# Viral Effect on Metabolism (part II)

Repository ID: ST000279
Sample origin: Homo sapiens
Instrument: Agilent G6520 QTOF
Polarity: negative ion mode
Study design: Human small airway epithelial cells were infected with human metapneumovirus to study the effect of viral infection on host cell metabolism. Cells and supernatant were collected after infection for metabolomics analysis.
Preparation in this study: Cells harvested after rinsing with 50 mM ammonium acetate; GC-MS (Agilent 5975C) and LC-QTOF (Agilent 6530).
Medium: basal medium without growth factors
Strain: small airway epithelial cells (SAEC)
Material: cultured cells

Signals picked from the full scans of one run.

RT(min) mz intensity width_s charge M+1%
12.56 591.339 1.2e3 14 - -
12.56 263.039 9.5e2 7 - -
12.58 446.255 9.5e2 12 - -
12.58 474.264 8.2e2 13 - -
12.59 180.991 1.4e3 31 - -
12.59 388.812 7.6e2 42 - -
12.59 429.259 7.5e2 19 - -
12.61 463.286 1.3e3 36 - -
12.61 262.075 7.9e2 6 - -
12.63 253.215 1.1e3 20 - -
12.63 334.143 8.4e2 52 - -
12.64 661.368 8.9e2 30 - -
12.64 430.247 8.1e2 27 - -
12.64 215.036 8.1e2 30 - -
12.64 444.246 7.7e2 9 - -
12.66 489.286 1.6e3 60 - -
12.66 241.218 1.1e3 19 - -
12.66 471.264 1.1e3 12 - -
12.66 257.046 8.7e2 15 - -
12.68 327.016 1.2e3 47 - -
12.68 388.136 9.8e2 37 - -
12.68 583.353 9.1e2 10 - -
12.69 365.236 1.3e3 8 - -
12.69 271.082 1.1e3 59 - -
12.69 304.172 9.6e2 7 - -
12.69 502.249 7.7e2 17 - -
12.73 446.262 8.7e2 10 - -
12.73 310.882 7.9e2 20 - -
12.73 516.298 7.8e2 9 - -
12.74 470.253 1.6e3 177 - -
12.74 499.283 9.2e2 27 - -
12.76 330.983 1.3e3 35 - -
12.76 280.983 1.2e3 13 - -
12.76 263.041 9.9e2 16 - -
12.76 271.016 8.7e2 6 - -
12.76 531.281 8.3e2 29 - -
12.76 565.326 7.8e2 21 - -
12.78 448.267 1.3e3 103 - -
12.79 540.314 8.2e2 11 - -
12.79 564.342 7.6e2 58 - -
12.79 286.099 7.5e2 20 - -
12.81 255.027 1.2e3 16 - -
12.81 513.293 1.1e3 12 - -
12.81 431.264 8.2e2 6 - -
12.83 635.358 1.1e3 121 - -
12.83 474.272 1.0e3 11 - -
12.83 351.096 9.3e2 11 - -
12.84 755.456 1.0e3 224 - -
12.84 444.240 8.3e2 13 - -
12.86 515.290 1.4e3 77 - -
12.86 262.074 1.2e3 87 - -
12.86 450.309 1.0e3 70 - -
12.86 460.295 9.6e2 28 - -
12.86 665.332 9.0e2 22 - -
12.88 471.265 1.4e3 58 - -
12.88 269.247 8.3e2 14 - -
12.89 341.030 8.3e2 82 - -
12.91 365.112 8.3e2 39 - -
12.91 430.249 7.4e2 41 - -
12.93 209.068 1.5e3 114 - -
12.93 255.025 1.4e3 53 - -
12.93 365.235 1.3e3 5 - -
12.93 462.274 9.0e2 27 - -
12.93 195.032 7.8e2 20 - -
12.94 475.300 1.5e3 71 - -
12.94 227.200 1.4e3 16 - -
12.94 497.271 1.1e3 14 - -
12.94 388.132 9.2e2 36 - -
12.94 406.248 7.7e2 23 - -
12.94 543.294 7.4e2 16 - -
12.96 275.105 1.4e3 80 - -
12.96 663.347 1.3e3 80 - -
12.96 192.068 1.2e3 14 - -
12.96 488.279 1.1e3 49 - -
12.98 591.335 1.5e3 49 - -
12.98 621.355 9.3e2 29 - -
12.98 116.999 8.1e2 25 - -
12.98 195.037 7.7e2 6 - -
12.98 564.346 7.4e2 12 - -
13.01 180.994 1.4e3 8 - -
13.01 230.991 1.3e3 11 - -
13.01 415.268 8.1e2 28 - -
13.03 517.284 1.0e3 27 - -
13.04 318.148 8.5e2 38 - -
13.04 406.250 7.4e2 6 - -
13.04 312.985 7.4e2 56 - -
13.06 174.956 1.5e3 62 - -
13.08 291.101 1.5e3 52 - -
13.08 334.141 1.0e3 26 - -
13.08 529.281 9.1e2 78 - -
13.08 194.933 9.1e2 14 - -
13.08 215.035 7.9e2 53 - -
13.08 665.341 7.5e2 14 - -
13.09 460.304 9.8e2 23 - -
13.09 565.321 8.1e2 6 - -
13.11 194.937 1.3e3 32 - -
13.11 404.232 1.0e3 121 - -
13.11 352.037 8.4e2 21 - -
13.11 195.031 7.8e2 6 - -
13.13 345.089 1.6e3 225 - -
